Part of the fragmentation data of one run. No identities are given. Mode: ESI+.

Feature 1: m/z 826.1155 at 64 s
(146.0629,2), (188.0707,53),
(189.0738,8), (205.0983,25),
(206.1027,2), (622.0300,100),
(623.0334,12)

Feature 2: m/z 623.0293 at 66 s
(289.9424,6), (331.9544,8),
(351.9640,7), (393.9713,22),
(413.9767,12), (415.9723,13),
(455.9857,20), (457.9821,5),
(475.9955,18), (477.9905,40),
(540.0077,95), (541.0060,9),
(558.0170,33), (623.0330,100)

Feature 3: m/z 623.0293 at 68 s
(289.9416,5), (331.9539,9),
(393.9698,15), (413.9754,11),
(415.9717,11), (455.9875,16),
(457.9835,5), (475.9943,18),
(477.9897,36), (478.9894,5),
(540.0061,100), (541.0071,13),
(558.0148,32), (623.0330,100)

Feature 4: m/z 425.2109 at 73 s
(86.0972,4), (130.0508,4),
(136.0782,2), (147.0736,30),
(157.1325,10), (158.1290,2),
(183.1117,2), (185.1297,3),
(192.0304,4), (197.0944,2),
(227.1024,12), (244.1291,100),
(261.1415,2), (264.1682,3)

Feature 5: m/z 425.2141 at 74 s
(86.0950,7), (110.0291,3),
(147.0768,25), (148.0588,3),
(157.1334,9), (167.1202,3),
(172.1203,2), (183.1493,5),
(197.0864,3), (227.1019,15),
(244.1290,100), (245.1342,2),
(265.1412,3), (310.0977,4)

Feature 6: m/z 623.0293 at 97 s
(289.9467,6), (331.9534,9),
(351.9580,6), (393.9711,23),
(413.9761,12), (415.9699,13),
(455.9861,16), (457.9813,6),
(475.9941,19), (477.9897,39),
(540.0067,100), (541.0100,11),
(558.0160,31), (623.0328,94)

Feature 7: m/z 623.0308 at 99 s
(331.9529,9), (351.9587,9),
(393.9700,21), (395.9674,5),
(413.9763,16), (415.9725,11),
(455.9866,19), (457.9821,7),
(475.9945,21), (477.9894,43),
(540.0050,100), (541.0056,12),
(558.0145,33), (623.0309,100)

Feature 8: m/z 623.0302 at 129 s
(289.9450,7), (331.9556,10),
(351.9601,9), (393.9705,20),
(413.9770,14), (415.9736,14),
(455.9871,20), (457.9799,6),
(475.9928,22), (477.9905,41),
(540.0055,100), (541.0082,10),
(558.0178,28), (623.0319,91)

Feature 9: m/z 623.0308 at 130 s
(289.9435,5), (331.9541,10),
(351.9608,11), (393.9723,20),
(413.9769,13), (415.9727,14),
(455.9890,18), (475.9928,18),
(477.9892,36), (478.9906,6),
(540.0060,100), (541.0118,12),
(558.0148,31), (623.0313,84)

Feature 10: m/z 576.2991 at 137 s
(195.1086,8), (215.1376,11),
(217.1175,41), (227.1024,10),
(245.1311,24), (266.1218,15),
(314.1733,100), (315.1755,23),
(331.1595,12), (350.2008,16),
(420.2227,8), (428.2086,20),
(429.2127,13), (574.3164,8)

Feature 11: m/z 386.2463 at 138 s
(110.0714,100), (155.0937,30),
(181.0945,8), (183.1513,49),
(184.1526,8), (189.1214,11),
(207.1257,9), (217.1188,12),
(221.1036,9), (249.0962,12),
(266.1233,10), (267.1280,9),
(345.1687,8), (363.1766,10)

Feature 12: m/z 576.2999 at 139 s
(155.0909,6), (195.1140,8),
(215.1400,7), (217.1223,30),
(245.1295,10), (266.1271,13),
(314.1708,100), (315.1737,22),
(331.1569,7), (350.2039,7),
(363.1780,8), (428.2209,6),
(573.3093,8), (576.2978,8)

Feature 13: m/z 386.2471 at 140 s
(84.0440,14), (101.0710,12),
(110.0706,100), (111.0745,9),
(155.0919,47), (183.1503,33),
(207.1208,12), (209.0927,9),
(217.1146,18), (221.0988,8),
(235.1182,13), (249.0980,21),
(266.1248,28), (345.1682,10)

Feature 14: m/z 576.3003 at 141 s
(217.1186,21), (235.1198,5),
(266.1251,14), (314.1708,100),
(315.1726,18), (363.1761,11),
(405.7233,6), (419.7196,11),
(420.2206,6), (428.2115,5),
(468.2479,6), (500.2368,5),
(573.3141,8), (576.3008,71)

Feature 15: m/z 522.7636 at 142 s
(102.0571,11), (148.0658,35),
(157.0993,12), (235.0941,28),
(241.1315,11), (242.1551,19),
(245.0757,13), (314.1651,11),
(332.1482,100), (333.1484,19),
(341.2166,17), (373.1729,10),
(444.2437,17), (472.2420,15)

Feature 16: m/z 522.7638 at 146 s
(86.0960,26), (131.1161,12),
(148.0605,25), (157.0967,11),
(185.0935,35), (235.0924,34),
(240.1324,11), (242.1508,22),
(245.0748,13), (314.1350,15),
(332.1449,100), (333.1503,20),
(444.2486,12), (472.2425,29)

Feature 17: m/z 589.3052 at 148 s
(129.1022,9), (147.0773,8),
(203.1022,10), (215.1391,18),
(216.1407,9), (217.1190,48),
(226.1183,10), (244.1281,79),
(245.1351,11), (288.1898,10),
(314.1720,100), (375.1908,10),
(513.5930,9), (587.2939,8)

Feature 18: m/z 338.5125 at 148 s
(83.0586,8), (84.0433,12),
(84.0794,23), (110.0715,100),
(120.0777,13), (129.1018,28),
(130.0845,16), (147.1121,32),
(180.0809,12), (217.1316,22),
(226.1577,8), (230.1500,9),
(244.1668,64), (266.1602,17)

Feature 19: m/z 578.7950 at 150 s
(195.1127,9), (217.1198,100),
(218.1221,16), (218.1457,10),
(229.1508,13), (244.1293,9),
(245.1259,10), (266.1241,16),
(302.1485,8), (314.1700,68),
(315.1761,14), (331.1638,8),
(576.2920,16), (578.7974,9)

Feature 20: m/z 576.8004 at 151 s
(217.1185,100), (218.1303,11),
(226.1174,8), (244.1284,8),
(245.1230,8), (314.1709,47),
(315.1686,7), (331.1602,14),
(332.1266,7), (332.1655,6),
(428.2168,12), (429.2125,8),
(574.2913,7), (575.2841,21)

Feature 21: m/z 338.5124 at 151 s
(84.0793,13), (110.0705,100),
(120.0796,9), (129.1002,17),
(130.0865,15), (147.1129,16),
(155.0910,9), (217.1358,11),
(240.1384,8), (244.1670,33),
(245.1720,8), (248.1509,9),
(266.1633,14), (313.1877,9)

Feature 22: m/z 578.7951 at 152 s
(199.1076,5), (217.1184,100),
(218.1226,12), (219.1248,5),
(231.0979,5), (235.1152,5),
(245.1304,7), (314.1705,17),
(332.1558,6), (350.1380,5),
(354.1823,9), (363.1776,4),
(576.2867,5), (578.7972,5)

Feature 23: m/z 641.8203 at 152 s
(195.1101,8), (217.1216,19),
(219.1280,7), (244.1270,8),
(244.1643,11), (258.1404,7),
(269.1058,14), (314.1692,100),
(315.1757,22), (332.1441,8),
(397.1718,8), (491.2477,8),
(602.0234,7), (622.3364,7)

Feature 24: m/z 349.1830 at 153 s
(110.0711,12), (115.1277,4),
(119.0657,4), (120.0558,5),
(122.0700,3), (132.0158,4),
(139.0870,5), (143.0168,3),
(188.0676,3), (192.0363,6),
(192.1174,4), (211.0720,4),
(276.0626,3), (349.1837,100)

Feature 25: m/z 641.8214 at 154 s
(201.1224,4), (217.1168,11),
(227.1215,3), (241.1078,4),
(244.1301,3), (252.0820,7),
(269.1050,13), (314.1708,100),
(315.1744,20), (316.1820,5),
(332.1424,6), (397.1665,12),
(573.3144,6), (641.8237,8)

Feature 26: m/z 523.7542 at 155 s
(110.0734,6), (129.1011,11),
(133.0610,12), (201.1225,9),
(203.1042,10), (217.1190,100),
(218.1229,12), (227.0625,6),
(231.0965,6), (244.0889,8),
(244.1290,8), (245.1106,13),
(314.1712,71), (315.1752,6)

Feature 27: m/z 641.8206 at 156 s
(166.0606,5), (217.1165,18),
(218.1212,3), (269.1063,18),
(270.1061,3), (271.1027,3),
(314.1711,100), (315.1729,13),
(316.1814,5), (332.1450,5),
(363.1779,4), (397.1665,11),
(524.3018,5), (641.8180,10)

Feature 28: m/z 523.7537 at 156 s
(133.0600,9), (199.1054,4),
(201.1232,7), (217.1191,100),
(218.1215,14), (229.1566,4),
(244.0912,6), (244.1330,9),
(245.1150,13), (246.1218,4),
(314.1734,28), (315.1755,8),
(474.2127,4), (487.2238,5)

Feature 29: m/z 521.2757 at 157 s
(102.0527,6), (129.1030,15),
(133.0594,9), (199.1099,9),
(201.1252,27), (211.1431,7),
(217.1176,100), (218.1221,11),
(229.1173,23), (244.0953,10),
(244.1308,8), (245.1133,37),
(259.0971,5), (443.2144,11)

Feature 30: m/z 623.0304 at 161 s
(331.9534,8), (351.9608,6),
(353.9571,4), (393.9711,12),
(413.9775,10), (415.9727,9),
(455.9892,11), (475.9922,16),
(477.9908,28), (478.9894,5),
(540.0070,85), (541.0092,9),
(558.0161,23), (623.0321,100)

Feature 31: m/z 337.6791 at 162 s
(91.0546,7), (129.1005,10),
(130.0495,47), (136.0770,23),
(143.1176,88), (144.1224,8),
(147.0764,72), (148.0785,5),
(171.1126,9), (227.1041,33),
(233.1286,54), (244.1296,100),
(245.1281,16), (261.1221,15)

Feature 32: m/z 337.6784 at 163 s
(115.0869,4), (130.0511,39),
(136.0768,27), (143.1177,66),
(147.0761,75), (171.1131,9),
(198.1247,4), (227.1027,29),
(228.1069,4), (233.1281,62),
(234.1305,8), (244.1288,100),
(245.1310,10), (261.1241,8)

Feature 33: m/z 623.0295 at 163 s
(289.9446,4), (331.9545,7),
(351.9620,7), (393.9722,23),
(413.9765,9), (415.9716,11),
(455.9871,17), (457.9836,7),
(475.9952,20), (477.9900,38),
(540.0059,100), (541.0133,9),
(558.0193,27), (623.0321,96)

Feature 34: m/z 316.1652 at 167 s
(84.0438,8), (112.0878,10),
(120.0816,9), (129.1017,29),
(183.1242,16), (195.0758,8),
(200.1501,23), (213.0875,26),
(222.1232,10), (227.1116,10),
(240.1331,9), (255.1100,15),
(272.1359,100), (273.1357,18)

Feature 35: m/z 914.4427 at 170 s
(232.1142,5), (245.1281,5),
(312.1922,6), (344.1746,7),
(355.1624,7), (456.2115,8),
(474.2365,5), (585.2491,13),
(670.3391,7), (682.3480,5),
(698.3297,47), (699.3454,19),
(700.3488,14), (914.4478,100)

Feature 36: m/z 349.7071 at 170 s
(110.0710,15), (129.1017,11),
(130.0502,10), (136.0766,14),
(143.1177,54), (155.1148,10),
(171.1111,10), (173.1312,8),
(183.1484,100), (184.1560,10),
(211.1438,38), (215.1364,10),
(217.1169,34), (268.1660,16)

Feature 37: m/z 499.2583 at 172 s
(110.0700,8), (199.1074,7),
(217.1193,86), (218.1218,14),
(266.1259,9), (296.1592,11),
(314.1707,100), (315.1749,13),
(346.1501,15), (347.1528,7),
(363.1750,18), (446.2128,17),
(474.2098,67), (475.2123,14)

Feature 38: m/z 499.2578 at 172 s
(110.0725,7), (195.1136,7),
(199.1090,7), (217.1181,90),
(218.1220,11), (266.1226,11),
(296.1613,17), (314.1718,100),
(315.1749,21), (346.1497,19),
(363.1767,14), (446.2127,15),
(474.2086,77), (475.2146,20)

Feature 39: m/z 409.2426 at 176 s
(83.0586,15), (116.0679,12),
(139.1233,100), (140.1275,12),
(147.0737,12), (153.1006,20),
(167.1217,19), (169.1345,18),
(183.1478,15), (195.1148,12),
(212.1286,18), (215.1367,10),
(216.1243,31), (217.1190,10)

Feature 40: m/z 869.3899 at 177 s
(324.1569,66), (325.1568,28),
(347.1884,15), (348.1783,28),
(393.1794,17), (437.2339,29),
(522.2165,100), (523.2178,28),
(607.3078,16), (635.3014,42),
(636.2971,18), (670.3365,35),
(671.3292,40), (851.3849,16)

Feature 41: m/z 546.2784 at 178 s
(116.0707,10), (136.0755,14),
(143.1181,10), (183.1487,38),
(197.0919,19), (211.1458,21),
(215.1379,28), (219.0779,10),
(233.1284,100), (234.1342,10),
(261.1234,54), (262.1219,10),
(279.1344,16), (376.1851,11)

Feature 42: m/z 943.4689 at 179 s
(230.1127,14), (284.1214,18),
(397.2105,31), (398.2112,14),
(496.2736,22), (610.3206,15),
(611.3095,9), (625.3192,12),
(709.3877,12), (730.3627,100),
(731.3648,32), (732.3624,14),
(838.4302,19), (943.4736,90)

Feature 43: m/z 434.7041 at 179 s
(126.0529,24), (129.1016,31),
(167.1204,23), (171.0771,38),
(195.1107,69), (199.0708,30),
(199.1090,46), (217.0826,25),
(227.1040,100), (234.1073,24),
(296.1276,43), (296.1676,25),
(324.1554,41), (409.2445,21)

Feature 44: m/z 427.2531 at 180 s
(127.0867,30), (128.1069,82),
(139.1223,42), (155.0808,29),
(157.1350,15), (167.1174,14),
(169.0959,23), (185.1281,26),
(186.1242,10), (195.1117,10),
(213.1237,23), (215.1391,100),
(216.1401,13), (284.1248,15)

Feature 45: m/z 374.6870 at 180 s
(102.0541,6), (120.0811,10),
(129.1011,17), (130.0863,11),
(147.1132,33), (167.0807,74),
(168.0830,10), (185.0918,48),
(217.1337,28), (226.1565,13),
(233.0948,22), (244.1657,100),
(245.1318,10), (245.1700,14)

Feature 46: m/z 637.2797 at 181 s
(183.1521,15), (185.0930,49),
(199.1114,15), (211.1459,16),
(217.0867,19), (217.1256,28),
(226.1181,37), (230.1142,29),
(244.1263,25), (314.1682,100),
(316.1813,16), (350.1717,74),
(355.1619,15), (472.2360,31)

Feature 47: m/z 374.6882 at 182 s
(104.0526,8), (129.1026,14),
(130.0852,8), (140.0700,7),
(147.1127,26), (167.0808,74),
(168.0843,7), (185.0922,42),
(217.1336,33), (226.1546,13),
(233.0960,15), (244.1651,100),
(245.1290,12), (245.1686,10)

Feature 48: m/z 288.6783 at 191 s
(93.0444,3), (110.0710,100),
(111.0740,6), (116.0705,25),
(138.0662,6), (178.1339,48),
(179.1376,7), (181.1089,3),
(206.1280,5), (223.1550,53),
(224.1577,5), (234.1272,3),
(251.1510,22), (252.1521,4)

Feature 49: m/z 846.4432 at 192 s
(230.1127,100), (244.1267,10),
(333.1484,9), (351.1556,12),
(464.2338,28), (482.2479,16),
(500.2565,11), (533.2991,34),
(563.3033,47), (564.3116,23),
(599.3307,19), (618.3314,9),
(828.4554,9), (846.4457,17)

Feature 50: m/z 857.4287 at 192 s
(212.1033,18), (229.1552,17),
(230.1125,59), (244.1309,16),
(284.1238,23), (330.1997,16),
(397.2065,36), (496.2793,16),
(497.2833,10), (541.2953,40),
(611.3109,15), (643.3268,100),
(644.3311,24), (857.4370,19)

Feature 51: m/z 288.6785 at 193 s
(95.0595,3), (110.0711,100),
(111.0728,4), (116.0706,26),
(138.0661,5), (155.0931,3),
(178.1340,47), (179.1366,5),
(206.1285,5), (223.1559,56),
(224.1580,8), (234.1226,2),
(251.1499,24), (252.1506,4)

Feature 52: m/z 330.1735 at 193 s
(120.0801,28), (130.0510,18),
(141.1001,29), (143.1204,21),
(148.0597,9), (169.0962,18),
(169.1320,17), (171.1127,33),
(217.1338,100), (218.1398,18),
(225.1018,18), (227.1024,19),
(245.1143,77), (268.1640,16)

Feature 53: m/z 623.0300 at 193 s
(331.9547,7), (351.9640,5),
(373.9635,4), (393.9695,18),
(413.9753,11), (415.9749,8),
(455.9839,16), (457.9827,6),
(475.9940,16), (477.9878,26),
(540.0048,83), (541.0084,11),
(558.0164,23), (623.0318,100)

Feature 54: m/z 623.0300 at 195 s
(289.9426,7), (331.9520,11),
(351.9585,7), (393.9709,17),
(413.9769,11), (415.9704,14),
(455.9895,15), (457.9792,7),
(475.9924,22), (477.9884,45),
(540.0049,97), (541.0079,11),
(558.0172,28), (623.0291,100)

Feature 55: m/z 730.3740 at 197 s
(217.1351,25), (230.1139,13),
(244.1327,10), (245.1145,100),
(246.1169,8), (284.1262,33),
(316.1537,24), (339.1980,9),
(358.2057,9), (397.2118,8),
(486.2670,22), (489.2364,19),
(514.2849,38), (515.2996,13)

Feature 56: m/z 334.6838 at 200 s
(86.0967,9), (139.0869,8),
(141.1010,12), (156.1019,39),
(167.0802,39), (183.1133,8),
(184.1059,25), (195.0765,18),
(201.1222,100), (202.1280,9),
(212.1039,54), (229.1542,45),
(239.1391,12), (309.1441,17)

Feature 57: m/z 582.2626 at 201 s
(169.1338,10), (186.1252,10),
(197.1282,19), (200.1408,8),
(215.1393,23), (229.1520,13),
(230.1130,100), (244.1285,12),
(272.1592,9), (310.2133,9),
(367.2354,9), (368.2446,8),
(385.2408,18), (534.2134,9)

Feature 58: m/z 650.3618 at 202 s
(89.0586,15), (133.0859,75),
(177.1116,60), (221.1396,11),
(230.1130,100), (244.1295,9),
(266.1258,9), (323.1685,13),
(331.1613,11), (427.2566,8),
(428.2131,36), (429.2181,12),
(635.3856,59), (636.3835,19)

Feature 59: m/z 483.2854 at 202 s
(126.0546,5), (169.1341,6),
(183.1482,15), (195.1132,6),
(211.1427,17), (215.1391,100),
(216.1404,8), (308.1952,10),
(312.1933,6), (316.1863,5),
(391.2314,6), (409.2464,6),
(421.2780,5), (426.2688,5)

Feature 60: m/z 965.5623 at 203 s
(211.1479,9), (215.1387,6),
(230.1141,22), (326.2046,6),
(421.2770,6), (428.2183,23),
(439.2882,9), (643.3351,6),
(650.3875,9), (733.4164,10),
(751.4314,17), (755.4221,7),
(852.4907,12), (965.5709,100)

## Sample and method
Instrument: maXis
Treatment: Tyrosocholic acid
Time: 0 h
Setting: bioreactor
Project: Bile Acid Bioreactor Samples
Tags: Bile Acids
